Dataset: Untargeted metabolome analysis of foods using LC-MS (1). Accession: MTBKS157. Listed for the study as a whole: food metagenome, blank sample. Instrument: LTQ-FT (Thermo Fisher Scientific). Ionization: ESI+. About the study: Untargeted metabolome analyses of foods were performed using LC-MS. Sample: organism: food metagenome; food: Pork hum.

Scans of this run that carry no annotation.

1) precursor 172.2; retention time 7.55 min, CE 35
154.8 | 49; 153.9 | 148; 130.9 | 999; 129.7 | 17; 125.9 | 34; 116.0 | 15; 112.7 | 27

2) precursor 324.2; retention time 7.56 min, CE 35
307.1 | 28; 269.2 | 999; 268.2 | 312; 213.2 | 19

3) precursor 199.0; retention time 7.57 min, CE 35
181.0 | 704; 163.1 | 473; 157.9 | 999; 156.2 | 90; 155.1 | 193; 153.2 | 108; 143.0 | 62; 139.1 | 51; 136.0 | 197; 129.1 | 128;
127.2 | 180; 124.1 | 160; 119.9 | 101; 110.8 | 484; 100.1 | 41; 98.2 | 90; 96.9 | 378; 94.9 | 131; 93.9 | 215; 86.8 | 112;
86.1 | 279; 84.9 | 254; 84.0 | 120; 82.9 | 527; 82.0 | 108; 80.9 | 476; 74.0 | 135; 70.9 | 55; 69.0 | 420

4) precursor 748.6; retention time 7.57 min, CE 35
712.6 | 367; 690.8 | 767; 668.7 | 999

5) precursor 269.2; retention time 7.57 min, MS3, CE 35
253.1 | 80; 213.1 | 999; 212.1 | 353

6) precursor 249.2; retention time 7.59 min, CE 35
237.5 | 19; 231.4 | 55; 230.7 | 24; 221.5 | 12; 220.9 | 29; 207.9 | 17; 204.3 | 19; 203.0 | 80; 193.1 | 28; 188.8 | 14;
175.8 | 11; 174.9 | 73; 173.0 | 999; 161.1 | 19; 135.9 | 14; 134.8 | 19; 116.9 | 178; 116.0 | 19; 114.8 | 342; 100.7 | 57

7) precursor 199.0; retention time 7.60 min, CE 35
181.1 | 141; 163.1 | 68; 158.0 | 999; 155.3 | 54; 142.0 | 67; 139.1 | 131; 131.1 | 33; 121.9 | 131; 121.0 | 256; 114.1 | 54;
111.1 | 57; 108.1 | 95; 96.0 | 64; 94.8 | 245; 83.8 | 112; 83.0 | 296; 81.1 | 237; 79.0 | 33; 69.1 | 84; 61.8 | 128

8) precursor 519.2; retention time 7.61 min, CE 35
503.2 | 489; 492.4 | 405; 455.7 | 700; 428.1 | 999; 415.2 | 322; 367.2 | 147; 298.7 | 235; 281.1 | 624; 157.8 | 179

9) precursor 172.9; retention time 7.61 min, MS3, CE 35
150.9 | 999; 116.8 | 125; 115.0 | 387; 59.0 | 612

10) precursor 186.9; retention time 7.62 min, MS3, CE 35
168.9 | 40; 163.9 | 29; 145.8 | 999; 142.8 | 252; 124.9 | 233; 114.8 | 274; 96.9 | 60

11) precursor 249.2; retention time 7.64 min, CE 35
231.0 | 161; 220.8 | 18; 213.1 | 12; 209.0 | 16; 193.1 | 20; 190.9 | 11; 190.1 | 30; 175.1 | 139; 172.9 | 999; 171.1 | 11;
164.1 | 13; 159.1 | 14; 134.1 | 14; 133.1 | 24; 116.9 | 134; 114.8 | 254; 113.8 | 38; 100.9 | 114

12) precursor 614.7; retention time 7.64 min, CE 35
596.1 | 183; 574.8 | 771; 571.1 | 351; 523.9 | 245; 330.1 | 999

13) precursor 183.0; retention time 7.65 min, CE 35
164.9 | 999; 159.8 | 17; 146.9 | 517; 141.9 | 679; 138.9 | 12; 129.0 | 127; 111.0 | 12; 86.8 | 12; 68.9 | 17

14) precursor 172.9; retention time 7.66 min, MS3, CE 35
145.7 | 728; 117.2 | 999; 114.8 | 287; 100.9 | 670

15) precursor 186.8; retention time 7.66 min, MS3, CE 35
169.1 | 31; 163.8 | 70; 146.9 | 10; 145.8 | 999; 142.9 | 707; 136.0 | 42; 129.0 | 22; 125.0 | 393; 114.9 | 406; 96.8 | 215

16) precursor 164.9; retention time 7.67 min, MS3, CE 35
147.0 | 999; 146.4 | 84; 129.0 | 403; 111.0 | 24; 103.0 | 15; 99.0 | 27; 87.1 | 26; 81.1 | 35; 57.0 | 14

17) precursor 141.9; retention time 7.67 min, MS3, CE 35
138.8 | 14; 97.9 | 999

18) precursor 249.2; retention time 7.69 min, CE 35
231.0 | 115; 220.7 | 31; 218.8 | 11; 211.0 | 15; 207.9 | 10; 207.1 | 13; 203.1 | 43; 191.3 | 25; 174.9 | 80; 172.9 | 999;
158.8 | 12; 135.1 | 14; 132.7 | 21; 116.9 | 99; 114.8 | 239; 100.8 | 44

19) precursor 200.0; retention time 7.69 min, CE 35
182.3 | 18; 158.9 | 999; 158.0 | 23; 151.9 | 25; 146.1 | 11; 97.1 | 20

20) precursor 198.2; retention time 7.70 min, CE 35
181.0 | 247; 180.1 | 654; 170.2 | 137; 163.4 | 223; 156.9 | 999; 154.1 | 181; 142.0 | 50; 138.3 | 85; 128.0 | 44; 125.7 | 57;
124.1 | 170; 123.2 | 55; 121.1 | 280; 115.9 | 133; 113.7 | 189; 111.0 | 610; 108.7 | 77; 107.1 | 429; 99.7 | 77; 98.1 | 79;
96.9 | 280; 96.2 | 259; 95.0 | 176; 93.0 | 195; 85.9 | 84; 83.8 | 291; 82.9 | 499; 81.0 | 320; 75.2 | 141; 72.0 | 369;
66.8 | 241

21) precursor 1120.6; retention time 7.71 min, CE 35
1097.3 | 438; 1058.3 | 533; 879.1 | 999

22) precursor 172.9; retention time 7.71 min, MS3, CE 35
116.9 | 815; 114.9 | 999

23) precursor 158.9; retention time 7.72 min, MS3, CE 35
140.7 | 15; 128.9 | 157; 117.8 | 40; 114.9 | 172; 113.5 | 18; 100.9 | 10; 96.9 | 999

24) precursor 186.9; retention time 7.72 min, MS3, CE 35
169.1 | 54; 163.8 | 99; 145.8 | 999; 142.8 | 102; 125.0 | 261; 114.8 | 245; 96.8 | 97

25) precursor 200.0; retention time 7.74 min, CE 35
183.0 | 50; 182.0 | 67; 179.7 | 11; 164.2 | 47; 158.9 | 999; 141.1 | 17; 139.3 | 18; 136.0 | 11; 126.1 | 11; 100.0 | 12;
96.0 | 21; 83.9 | 31; 83.0 | 12

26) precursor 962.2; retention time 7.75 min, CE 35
892.5 | 670; 870.2 | 458; 410.1 | 999

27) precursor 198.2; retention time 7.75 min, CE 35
181.3 | 162; 180.0 | 420; 171.3 | 167; 169.9 | 110; 163.2 | 213; 156.9 | 999; 152.1 | 170; 138.1 | 58; 128.0 | 99; 124.8 | 201;
121.0 | 903; 114.0 | 276; 111.0 | 97; 96.9 | 799; 94.9 | 238; 91.0 | 47; 85.9 | 77; 82.8 | 297; 80.7 | 399; 69.0 | 372;
67.0 | 53

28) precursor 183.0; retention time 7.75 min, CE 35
165.0 | 999; 159.7 | 31; 146.8 | 578; 141.9 | 659; 128.9 | 95

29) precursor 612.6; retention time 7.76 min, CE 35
603.9 | 191; 597.6 | 278; 595.6 | 539; 594.7 | 157; 586.1 | 374; 575.9 | 999; 357.2 | 239; 210.2 | 444

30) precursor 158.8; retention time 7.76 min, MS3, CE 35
141.0 | 32; 129.0 | 39; 114.9 | 260; 96.9 | 999

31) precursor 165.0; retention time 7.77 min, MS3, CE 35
146.9 | 999; 144.8 | 15; 136.9 | 30; 129.0 | 277; 110.9 | 34; 87.0 | 30; 69.0 | 13

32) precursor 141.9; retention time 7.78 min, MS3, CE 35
115.6 | 12; 113.9 | 62; 97.9 | 999

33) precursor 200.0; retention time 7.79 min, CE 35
191.4 | 44; 190.8 | 38; 181.8 | 23; 181.2 | 29; 172.2 | 29; 158.8 | 999; 142.1 | 12; 126.1 | 21; 124.4 | 19; 112.2 | 16;
98.2 | 18

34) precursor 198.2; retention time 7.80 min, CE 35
182.3 | 999; 180.2 | 451; 156.5 | 921; 128.0 | 939; 121.1 | 183; 107.1 | 863; 96.9 | 745; 94.9 | 370; 93.3 | 384; 84.9 | 131;
83.0 | 119; 68.9 | 158

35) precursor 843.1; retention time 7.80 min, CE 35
830.7 | 567; 825.9 | 775; 806.9 | 735; 674.6 | 999

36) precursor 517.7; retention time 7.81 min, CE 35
499.9 | 257; 471.9 | 999; 445.2 | 599

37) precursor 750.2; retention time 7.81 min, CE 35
685.6 | 999

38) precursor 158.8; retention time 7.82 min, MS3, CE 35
128.6 | 21; 116.8 | 11; 114.8 | 423; 112.9 | 48; 96.8 | 999

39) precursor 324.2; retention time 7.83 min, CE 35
268.2 | 999; 212.1 | 15

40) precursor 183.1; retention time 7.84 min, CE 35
165.0 | 999; 159.6 | 19; 146.9 | 473; 141.8 | 679; 129.0 | 78; 68.9 | 12
